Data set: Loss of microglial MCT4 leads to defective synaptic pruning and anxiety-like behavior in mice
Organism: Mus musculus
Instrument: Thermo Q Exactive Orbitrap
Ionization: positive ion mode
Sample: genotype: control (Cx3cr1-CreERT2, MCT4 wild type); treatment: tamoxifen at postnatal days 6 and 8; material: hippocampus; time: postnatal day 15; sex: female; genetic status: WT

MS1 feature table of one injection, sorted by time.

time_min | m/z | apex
0.34 | 131.979 | 4.4e4
0.34 | 272.919 | 4.1e4
0.34 | 234.170 | 3.6e4
0.34 | 167.982 | 3.3e4
0.34 | 140.991 | 3.0e4
0.36 | 157.123 | 3.9e4
0.36 | 199.169 | 3.8e4
0.36 | 133.975 | 7.0e4
0.36 | 111.023 | 6.4e4
0.36 | 174.999 | 4.8e4
0.36 | 131.979 | 4.1e4
0.36 | 190.979 | 4.1e4
0.36 | 141.964 | 3.8e4
0.36 | 240.032 | 3.8e4
0.36 | 98.060 | 3.6e4
0.36 | 94.521 | 3.3e4
0.36 | 167.006 | 3.1e4
0.36 | 181.015 | 3.1e4
0.36 | 302.915 | 2.8e4
0.36 | 224.996 | 2.4e4
0.37 | 119.026 | 3.6e4
0.37 | 227.164 | 3.1e4
0.38 | 299.913 | 4.4e4
0.38 | 124.087 | 3.6e4
0.38 | 110.027 | 3.6e4
0.39 | 110.016 | 1.3e5
0.39 | 188.458 | 4.9e4
0.39 | 88.525 | 4.6e4
0.39 | 171.138 | 3.0e4
0.39 | 359.819 | 2.9e4
0.40 | 154.984 | 1.2e5
0.40 | 141.953 | 5.1e4
0.40 | 288.891 | 3.7e4
0.40 | 208.944 | 3.0e4
0.40 | 143.963 | 2.9e4
0.40 | 122.019 | 2.6e4
0.40 | 264.873 | 2.2e4
0.40 | 104.512 | 2.1e4
0.41 | 112.956 | 2.9e4
0.41 | 89.071 | 2.6e4
0.41 | 85.029 | 2.6e4
0.41 | 97.534 | 2.8e4
0.42 | 93.016 | 3.3e4
0.42 | 209.154 | 3.3e4
0.42 | 150.014 | 3.2e4
0.42 | 111.055 | 3.2e4
0.42 | 141.051 | 3.0e4
0.42 | 318.887 | 2.8e4
0.42 | 117.935 | 2.8e4
0.42 | 123.044 | 2.5e4
0.43 | 115.029 | 4.0e4
0.43 | 165.091 | 3.1e4
0.44 | 183.985 | 1.0e5
0.44 | 182.977 | 9.7e4
0.44 | 212.945 | 4.8e4
0.44 | 131.979 | 4.3e4
0.44 | 140.002 | 4.2e4
0.44 | 98.071 | 4.2e4
0.44 | 315.942 | 2.9e4
0.44 | 269.248 | 3.4e4
0.44 | 188.458 | 3.0e4
0.45 | 104.532 | 3.7e4
0.45 | 253.909 | 3.5e4
0.45 | 151.076 | 2.6e4
0.45 | 187.133 | 2.6e4
0.45 | 154.984 | 1.2e5
0.45 | 112.520 | 3.8e4
0.45 | 131.979 | 3.6e4
0.45 | 167.006 | 3.0e4
0.46 | 232.961 | 5.3e4
0.46 | 119.037 | 4.6e4
0.46 | 212.001 | 4.3e4
0.46 | 129.959 | 4.0e4
0.46 | 124.059 | 3.7e4
0.46 | 210.933 | 3.4e4
0.46 | 98.060 | 3.0e4
0.46 | 153.128 | 2.9e4
0.46 | 214.918 | 2.8e4
0.46 | 102.037 | 9.1e4
0.46 | 133.975 | 8.6e4
0.46 | 208.944 | 3.1e4
0.47 | 211.132 | 3.6e4
0.47 | 141.051 | 3.4e4
0.47 | 167.982 | 3.4e4
0.47 | 138.986 | 3.3e4
0.47 | 181.015 | 3.0e4
0.48 | 88.525 | 3.4e4
0.48 | 264.873 | 3.0e4
0.48 | 69.070 | 2.5e4
0.48 | 113.961 | 1.4e5
0.48 | 182.978 | 1.0e5
0.48 | 123.965 | 3.9e4
0.48 | 350.893 | 3.6e4
0.49 | 232.928 | 4.6e4
0.49 | 72.045 | 4.0e4
0.49 | 145.990 | 4.0e4
0.49 | 151.983 | 4.0e4
0.49 | 179.991 | 3.8e4
0.49 | 155.001 | 3.6e4
0.49 | 106.992 | 3.3e4
